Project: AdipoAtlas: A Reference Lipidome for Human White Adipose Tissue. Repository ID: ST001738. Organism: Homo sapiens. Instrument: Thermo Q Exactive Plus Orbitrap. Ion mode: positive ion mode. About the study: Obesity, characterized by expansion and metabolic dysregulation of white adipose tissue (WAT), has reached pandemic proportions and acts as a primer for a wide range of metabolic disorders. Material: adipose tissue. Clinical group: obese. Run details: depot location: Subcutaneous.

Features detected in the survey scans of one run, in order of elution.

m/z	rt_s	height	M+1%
188.093	545	6.1e5	-
189.113	545	5.3e5	14
200.093	545	5.0e5	12
223.063	545	7.9e5	-
156.077	545	5.1e5	-
301.285	546	6.5e5	23
175.098	548	6.4e5	-
157.975	549	2.9e6	4
158.012	549	1.1e6	5
175.985	549	7.9e5	-
158.972	549	6.5e5	-
165.051	550	2.0e6	9
199.999	550	9.3e5	-
211.012	550	9.0e5	-
180.978	550	8.5e5	-
199.039	550	8.3e5	9
158.154	550	4.8e5	-
650.395	550	3.9e6	63
153.113	550	2.3e6	-
151.098	550	2.2e6	-
584.356	550	1.6e6	62
574.307	550	1.1e6	23
606.369	550	1.0e6	-
167.129	550	7.6e5	-
222.005	550	5.5e5	-
186.995	550	5.3e5	-
630.860	550	5.1e5	66
175.098	551	7.3e5	-
655.351	553	6.3e5	-
633.338	553	5.8e5	32
169.108	554	6.0e5	-
155.129	554	5.3e5	-
161.082	554	1.7e6	-
179.093	555	1.5e6	-
152.082	555	1.1e6	-
495.241	555	1.1e6	16
175.098	555	9.4e5	-
202.109	555	6.6e5	-
223.063	555	6.1e5	7
517.223	555	5.9e5	-
188.093	555	5.5e5	-
495.241	557	6.4e5	-
165.077	558	2.0e6	-
650.897	561	3.0e6	41
200.997	561	2.6e6	-
165.051	561	2.2e6	6
153.113	561	1.8e6	11
606.369	561	1.4e6	-
165.077	563	2.3e6	-
161.082	563	2.1e6	-
179.093	563	1.8e6	-
175.098	563	9.7e5	-
167.093	563	9.1e5	-
223.063	563	7.8e5	-
164.101	563	6.5e5	-
177.077	563	6.2e5	-
166.097	563	5.7e5	-
200.093	563	5.0e5	13
189.113	563	4.9e5	-
628.382	564	2.5e6	25
655.351	564	5.8e5	55
268.998	564	5.0e5	-
161.082	565	2.4e6	-
153.113	566	1.8e6	-
167.129	566	6.2e5	8
194.140	567	4.8e5	-
175.098	567	1.1e6	11
202.109	567	7.4e5	-
177.113	567	7.4e5	10
156.077	567	6.7e5	-
188.093	567	5.4e5	-
165.113	568	1.3e6	-
200.997	568	2.6e6	-
650.395	570	3.6e6	64
672.408	570	3.1e6	74
157.975	570	2.7e6	-
606.369	570	2.0e6	58
151.098	570	1.6e6	-
159.970	570	9.9e5	-
158.012	570	9.7e5	-
211.012	570	8.8e5	-
175.985	570	6.6e5	-
158.154	570	5.0e5	-
202.109	571	7.4e5	-
200.997	572	2.2e6	-
165.077	574	2.3e6	-
161.082	574	2.2e6	-
152.082	574	1.2e6	-
167.093	574	9.3e5	-
223.063	574	8.5e5	-
202.109	574	7.3e5	-
177.077	574	6.3e5	-
606.369	575	1.7e6	54
628.382	575	7.2e5	-
672.408	576	2.7e6	66
165.051	576	1.6e6	-
618.333	576	4.9e5	-
200.093	577	6.1e5	-
214.085	577	4.9e5	-
672.408	578	3.4e6	61
153.113	578	1.8e6	-
151.098	578	1.7e6	-
606.369	578	1.4e6	72
165.051	580	2.2e6	-
673.411	580	8.4e5	-
535.315	580	7.2e5	-
539.267	581	6.2e5	21
158.012	582	1.1e6	5
534.312	582	3.3e6	-
200.997	582	2.6e6	-
628.382	582	1.1e6	-
618.333	582	7.3e5	-
222.005	582	5.5e5	-
165.077	584	1.7e6	-
157.975	586	2.8e6	-
255.226	586	8.3e5	9
672.408	586	2.2e6	69
694.923	586	6.8e5	44
161.082	589	2.2e6	-
165.077	589	2.0e6	-
152.082	589	1.1e6	-
175.098	589	1.0e6	-
167.093	589	8.3e5	-
202.109	589	7.0e5	-
177.077	589	6.9e5	-
157.975	590	2.5e6	-
151.098	591	1.6e6	-
650.395	592	1.5e6	59
175.098	592	7.5e5	-
268.998	592	5.8e5	-
186.995	592	4.9e5	-
694.421	593	2.7e6	74
628.382	593	2.2e6	64
157.975	593	2.9e6	4
158.012	593	1.2e6	-
211.012	593	1.0e6	-
199.039	593	8.4e5	6
175.985	593	7.6e5	-
454.284	593	4.9e5	-
200.997	594	2.4e6	7
468.959	594	6.2e5	-
167.129	594	5.9e5	-
222.005	594	5.3e5	-
616.390	594	5.0e5	60
672.408	594	3.7e6	63
153.113	594	1.8e6	8
192.124	594	6.3e5	11
161.082	595	1.7e6	-
165.077	596	2.1e6	-
179.093	596	1.7e6	8
223.063	596	8.7e5	-
175.098	596	7.9e5	9
202.109	596	6.7e5	-
177.077	596	5.1e5	9
672.409	599	3.4e6	65
157.975	599	2.9e6	-
628.383	599	1.5e6	-
153.113	599	1.5e6	-
175.985	599	7.9e5	-
235.238	599	9.8e5	-
165.077	600	2.1e6	-
179.093	600	1.8e6	-
175.098	600	9.9e5	8
167.093	600	9.4e5	8
223.064	600	8.0e5	-
202.109	600	6.9e5	-
177.077	600	6.0e5	-
156.077	600	5.5e5	-
166.097	600	5.1e5	-
153.113	601	1.7e6	-
454.284	601	5.4e5	-
211.012	604	1.2e6	5
158.013	604	1.1e6	-
175.985	604	7.8e5	-
158.973	604	6.3e5	-
165.051	604	2.3e6	13
210.058	604	1.2e6	-
199.999	604	1.0e6	8
468.959	604	8.2e5	65
672.409	605	3.3e6	59
694.422	605	2.6e6	72
578.338	605	1.6e6	27
650.396	605	1.1e6	68
628.383	605	1.1e6	67
222.055	605	5.4e5	-
223.064	606	7.1e5	-
151.098	608	1.9e6	9
161.082	608	1.8e6	-
165.077	608	1.7e6	-
578.338	608	1.6e6	27
179.093	608	1.5e6	10
152.082	608	1.1e6	-
175.098	608	1.0e6	10
167.093	608	8.2e5	8
202.109	608	7.2e5	-
190.109	608	6.8e5	11
176.093	608	5.6e5	-
177.077	608	5.4e5	-
188.093	608	5.3e5	-
165.113	608	1.2e6	9
694.421	609	2.4e6	64
672.408	609	2.0e6	69
157.975	609	2.7e6	-
200.997	609	2.3e6	-
650.395	609	1.6e6	61
158.013	609	1.2e6	-
159.970	609	1.1e6	-
211.012	609	1.1e6	-
199.999	609	9.4e5	-
468.959	609	8.6e5	64
716.936	609	7.7e5	-
180.978	609	6.7e5	-
628.382	609	6.5e5	-
695.425	609	6.3e5	-
235.173	609	6.3e5	13
716.435	611	1.2e6	33
161.082	612	1.8e6	-
175.098	612	9.3e5	11
223.063	612	6.3e5	-
179.093	612	1.4e6	-
694.421	615	2.5e6	67
650.395	615	2.0e6	58
716.434	615	1.6e6	69
672.408	615	8.1e5	72
468.959	615	7.5e5	-
157.975	616	2.9e6	-
211.012	616	1.2e6	-
175.985	616	8.7e5	-
199.999	616	8.6e5	-
199.039	616	8.0e5	-
158.972	616	6.8e5	-
483.635	617	7.7e5	71
165.077	618	1.8e6	-
175.098	618	8.6e5	-
177.077	618	4.9e5	-
223.063	618	6.3e5	-
483.635	619	8.2e5	19
468.959	619	8.2e5	-
161.082	620	2.1e6	-
179.093	620	1.7e6	-
152.082	620	1.0e6	-
175.098	620	8.6e5	-
157.975	621	3.0e6	-
650.396	621	1.6e6	57
211.012	622	1.3e6	-
180.978	622	7.2e5	-
157.975	622	3.2e6	5
158.013	622	1.3e6	4
199.999	622	9.8e5	7
468.959	622	9.1e5	74
167.129	622	6.0e5	-
175.985	623	8.5e5	-
165.051	623	2.3e6	-
483.635	623	8.6e5	-
158.973	623	6.8e5	-
694.422	624	3.0e6	71
716.435	624	1.9e6	58
151.098	624	1.7e6	-
672.408	624	8.0e5	65
222.055	624	5.4e5	-
222.005	624	5.2e5	-
660.416	624	4.9e5	75
169.108	624	4.8e5	-
483.969	625	5.9e5	-
161.082	626	1.7e6	-
152.082	626	9.6e5	-
165.077	627	2.1e6	9
179.093	627	1.7e6	-
175.098	627	9.1e5	-
223.063	627	7.9e5	-
202.109	627	7.0e5	-
177.077	627	6.5e5	8
156.077	627	5.5e5	-
188.093	627	4.9e5	9
200.093	627	4.9e5	13
157.975	629	2.9e6	-
165.051	629	2.1e6	8
153.113	629	1.8e6	-
211.012	629	1.4e6	-
694.421	629	1.3e6	74
192.124	629	6.6e5	11
158.973	629	6.6e5	-
468.959	629	5.8e5	70
169.108	629	4.8e5	-
158.012	630	1.2e6	5
622.364	630	1.0e6	31
650.396	630	7.4e5	52
483.635	631	1.0e6	72
167.129	631	6.4e5	-
231.116	632	2.5e6	-
175.985	632	8.3e5	-
716.435	634	1.7e6	-
738.448	634	9.1e5	-
165.077	635	1.9e6	-
161.082	635	1.7e6	-
179.093	635	1.4e6	-
167.093	635	8.0e5	10
175.098	635	7.5e5	12
202.109	635	5.8e5	-
223.064	635	5.7e5	-
177.077	635	5.1e5	-
159.970	636	1.2e6	-
362.209	636	7.5e5	30
158.027	637	3.6e6	-
214.085	637	5.2e5	-
218.138	638	6.7e5	11
716.435	639	2.4e6	33
672.409	639	2.0e6	67
161.082	639	1.4e6	-
738.448	639	1.2e6	78
222.055	639	4.9e5	-
194.118	641	5.1e5	-
165.114	642	9.7e5	-
716.936	642	1.8e6	13
157.975	646	2.6e6	5
158.013	646	1.0e6	-
153.113	647	1.5e6	-
165.077	649	1.9e6	-
179.093	649	1.6e6	-
175.098	649	8.8e5	-
223.064	649	7.4e5	-
167.093	649	6.9e5	-
202.109	649	6.8e5	-
177.077	649	5.6e5	-
498.310	650	8.0e5	79
342.212	652	6.4e5	24
165.077	653	1.8e6	-
179.093	653	1.2e6	-
152.082	653	8.7e5	8
175.098	653	7.6e5	-
202.109	653	5.5e5	14
223.064	653	4.8e5	-
161.082	654	1.7e6	9
175.985	655	8.0e5	-
157.975	655	2.7e6	-
165.051	655	2.3e6	8
498.310	655	8.9e5	81
384.223	655	6.0e5	32
194.118	655	5.2e5	-
483.635	655	5.0e5	87
229.155	655	4.8e5	12
694.422	656	1.4e6	74
716.435	656	1.0e6	62
738.448	656	9.9e5	78
222.005	656	4.9e5	-
694.422	659	1.5e6	60
738.448	659	1.3e6	78
165.114	659	8.2e5	-
167.093	659	7.5e5	8
760.461	659	6.5e5	73
202.109	659	5.7e5	11
716.435	659	5.6e5	70
156.077	659	5.6e5	6
157.975	660	1.8e6	-
165.077	661	1.7e6	-
161.082	661	1.7e6	-
179.093	661	1.4e6	-
175.098	661	8.3e5	-
223.064	661	6.2e5	-
214.084	661	5.2e5	-
157.975	663	3.1e6	-
159.970	663	1.0e6	-
175.985	663	7.7e5	-
211.012	664	1.8e6	4
158.013	664	1.1e6	5
498.310	664	9.8e5	66
199.039	664	8.4e5	-
512.986	664	7.3e5	-
180.978	664	6.7e5	-
161.082	665	1.6e6	-
151.098	665	1.5e6	-
152.082	665	1.1e6	-
223.064	665	7.2e5	-
204.123	666	2.1e6	-
694.422	666	1.1e6	77
738.448	666	8.9e5	70
165.077	667	2.0e6	-
179.093	667	1.7e6	-
175.098	667	9.3e5	-
202.109	667	6.7e5	-
177.077	667	5.8e5	-
157.975	669	3.0e6	-
194.118	669	1.8e6	10
207.142	669	4.9e5	-
204.123	669	2.8e6	10
151.098	669	1.3e6	-
738.448	670	1.2e6	-
760.461	670	7.3e5	79
165.077	671	1.9e6	-
161.082	671	1.8e6	-
179.093	671	1.7e6	-
152.082	671	9.5e5	-
167.093	671	8.3e5	-
175.098	671	8.2e5	-
214.085	671	7.1e5	-
202.109	671	6.1e5	-
214.095	671	5.0e5	-
194.118	673	1.0e6	-
498.644	673	7.2e5	-
738.447	673	7.4e5	78
